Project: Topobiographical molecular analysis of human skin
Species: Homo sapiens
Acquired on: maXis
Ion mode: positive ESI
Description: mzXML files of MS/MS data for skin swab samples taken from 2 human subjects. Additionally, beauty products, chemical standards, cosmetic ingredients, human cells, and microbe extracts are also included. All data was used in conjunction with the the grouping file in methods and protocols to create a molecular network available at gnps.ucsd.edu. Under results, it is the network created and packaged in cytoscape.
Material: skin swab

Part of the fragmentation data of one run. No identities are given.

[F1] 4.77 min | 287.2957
268.266 -> 1.000
200.031 -> 0.822
229.985 -> 0.714
269.170 -> 0.714
113.062 -> 0.679
285.283 -> 0.679
269.268 -> 0.536

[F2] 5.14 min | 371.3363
268.261 -> 1.000
269.268 -> 0.197
191.104 -> 0.061
221.123 -> 0.056
95.084 -> 0.052
270.268 -> 0.052
129.069 -> 0.047
193.193 -> 0.047
135.084 -> 0.045
288.132 -> 0.045

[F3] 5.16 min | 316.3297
105.033 -> 1.000
181.076 -> 0.605
151.063 -> 0.474
149.057 -> 0.368

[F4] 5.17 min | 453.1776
101.064 -> 1.000
170.938 -> 0.961
414.264 -> 0.846
253.986 -> 0.807
311.155 -> 0.769
380.827 -> 0.769
412.833 -> 0.730
413.391 -> 0.730
434.094 -> 0.730
285.275 -> 0.654

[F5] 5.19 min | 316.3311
149.060 -> 1.000
105.032 -> 0.307
131.125 -> 0.277
314.231 -> 0.257
97.991 -> 0.238
106.087 -> 0.238
162.911 -> 0.228
232.930 -> 0.228
265.044 -> 0.218
274.936 -> 0.208

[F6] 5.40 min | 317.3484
149.054 -> 1.000
272.863 -> 0.968
129.990 -> 0.838
221.064 -> 0.774
106.034 -> 0.710
134.909 -> 0.677
169.113 -> 0.677
139.962 -> 0.645
177.088 -> 0.645
180.029 -> 0.645

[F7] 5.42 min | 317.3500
150.063 -> 1.000
149.059 -> 0.774
303.858 -> 0.387
99.117 -> 0.371
298.304 -> 0.355
121.103 -> 0.339
141.165 -> 0.339
212.091 -> 0.339
219.126 -> 0.339
314.929 -> 0.339

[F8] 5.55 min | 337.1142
325.739 -> 1.000
181.057 -> 0.968
112.925 -> 0.839
175.146 -> 0.806
332.252 -> 0.710
93.066 -> 0.645
222.960 -> 0.645
313.214 -> 0.645
169.926 -> 0.613
319.288 -> 0.613

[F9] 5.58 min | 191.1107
135.081 -> 1.000
147.079 -> 0.868
107.049 -> 0.633
125.964 -> 0.574
154.999 -> 0.471
128.069 -> 0.412
91.055 -> 0.397
167.978 -> 0.397
178.132 -> 0.397
116.057 -> 0.338

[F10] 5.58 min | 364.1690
309.072 -> 1.000
326.148 -> 0.917
174.064 -> 0.875
143.048 -> 0.833

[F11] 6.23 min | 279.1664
149.022 -> 1.000
121.026 -> 0.115
213.923 -> 0.106
236.941 -> 0.103
150.025 -> 0.097
167.034 -> 0.097
245.039 -> 0.080
223.096 -> 0.072
109.098 -> 0.063
161.137 -> 0.063

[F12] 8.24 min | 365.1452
107.968 -> 1.000
334.975 -> 0.906
180.087 -> 0.781
160.976 -> 0.656
147.051 -> 0.625
149.018 -> 0.531

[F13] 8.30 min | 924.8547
922.011 -> 1.000
923.009 -> 0.360
677.978 -> 0.154
321.929 -> 0.150
789.993 -> 0.146
603.527 -> 0.130
605.550 -> 0.102
606.548 -> 0.082
604.528 -> 0.081
451.950 -> 0.069

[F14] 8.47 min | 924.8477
922.011 -> 1.000
923.014 -> 0.243
605.547 -> 0.182
603.525 -> 0.156
565.967 -> 0.143
677.981 -> 0.127
789.993 -> 0.122
321.931 -> 0.083
433.940 -> 0.077
790.992 -> 0.075

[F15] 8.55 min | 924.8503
922.008 -> 1.000
923.011 -> 0.286
677.974 -> 0.233
603.535 -> 0.220
605.549 -> 0.201
565.967 -> 0.130
606.552 -> 0.118
604.538 -> 0.107
247.934 -> 0.105
229.920 -> 0.085

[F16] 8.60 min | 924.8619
922.006 -> 1.000
605.550 -> 0.362
603.530 -> 0.302
923.015 -> 0.228
677.973 -> 0.223
789.990 -> 0.179
606.550 -> 0.147
453.944 -> 0.136
247.933 -> 0.125
337.940 -> 0.096

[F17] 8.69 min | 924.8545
922.011 -> 1.000
923.011 -> 0.356
605.547 -> 0.352
790.000 -> 0.218
677.976 -> 0.206
603.532 -> 0.201
604.541 -> 0.188
887.805 -> 0.132
606.552 -> 0.111
565.961 -> 0.090

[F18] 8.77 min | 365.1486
243.102 -> 1.000
158.966 -> 0.840
194.958 -> 0.760

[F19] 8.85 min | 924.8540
922.009 -> 1.000
605.547 -> 0.525
789.980 -> 0.416
603.535 -> 0.284
606.552 -> 0.268
923.010 -> 0.259
677.975 -> 0.243
321.930 -> 0.195
604.541 -> 0.152
247.931 -> 0.134

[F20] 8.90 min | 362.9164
107.969 -> 1.000
163.076 -> 0.756
192.945 -> 0.610
314.757 -> 0.561
164.080 -> 0.537
345.300 -> 0.463
347.317 -> 0.317

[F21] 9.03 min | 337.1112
129.985 -> 1.000
199.132 -> 0.643
151.095 -> 0.595
213.047 -> 0.524
107.963 -> 0.500
317.397 -> 0.500
321.205 -> 0.500
165.937 -> 0.476
123.042 -> 0.452

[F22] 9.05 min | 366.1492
366.146 -> 1.000
181.962 -> 0.551
321.209 -> 0.429
184.887 -> 0.408
214.964 -> 0.408
141.114 -> 0.388
179.096 -> 0.388
323.164 -> 0.388
243.096 -> 0.306

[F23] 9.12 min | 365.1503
156.114 -> 1.000
363.246 -> 0.812
129.989 -> 0.781
200.172 -> 0.781
151.093 -> 0.719
274.280 -> 0.687
192.950 -> 0.625
291.208 -> 0.625
303.072 -> 0.625
140.980 -> 0.593

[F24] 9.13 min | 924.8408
922.008 -> 1.000
605.550 -> 0.446
606.553 -> 0.327
603.536 -> 0.313
923.011 -> 0.258
604.536 -> 0.237
677.979 -> 0.173
565.959 -> 0.111
433.940 -> 0.095
607.553 -> 0.095

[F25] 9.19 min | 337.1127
184.886 -> 1.000
135.010 -> 0.719
125.093 -> 0.656
228.137 -> 0.656
151.097 -> 0.594

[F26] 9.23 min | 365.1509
151.095 -> 1.000
226.953 -> 0.453
210.043 -> 0.415
282.955 -> 0.396
158.964 -> 0.377
166.078 -> 0.377
192.136 -> 0.377
217.080 -> 0.377
260.815 -> 0.377

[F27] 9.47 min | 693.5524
173.155 -> 1.000
117.093 -> 0.931
115.116 -> 0.909
686.028 -> 0.818
231.192 -> 0.704
685.024 -> 0.681
691.459 -> 0.659
688.036 -> 0.636
107.971 -> 0.613
691.617 -> 0.613

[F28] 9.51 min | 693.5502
685.519 -> 1.000
117.089 -> 0.969
691.629 -> 0.656
307.756 -> 0.484
278.286 -> 0.375
107.963 -> 0.360
299.938 -> 0.360
284.818 -> 0.344
362.785 -> 0.344
175.130 -> 0.328

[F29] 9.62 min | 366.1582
147.114 -> 1.000
347.324 -> 0.834
258.253 -> 0.792

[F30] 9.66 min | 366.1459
252.872 -> 1.000
152.097 -> 0.863
243.089 -> 0.863

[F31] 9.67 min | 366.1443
149.096 -> 1.000
227.180 -> 1.000
214.967 -> 0.792
347.309 -> 0.792
243.096 -> 0.625

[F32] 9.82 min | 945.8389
645.537 -> 1.000
604.536 -> 0.702
924.838 -> 0.675
603.534 -> 0.621
606.554 -> 0.621
327.824 -> 0.594
687.542 -> 0.594
107.968 -> 0.567
324.261 -> 0.567
339.287 -> 0.567
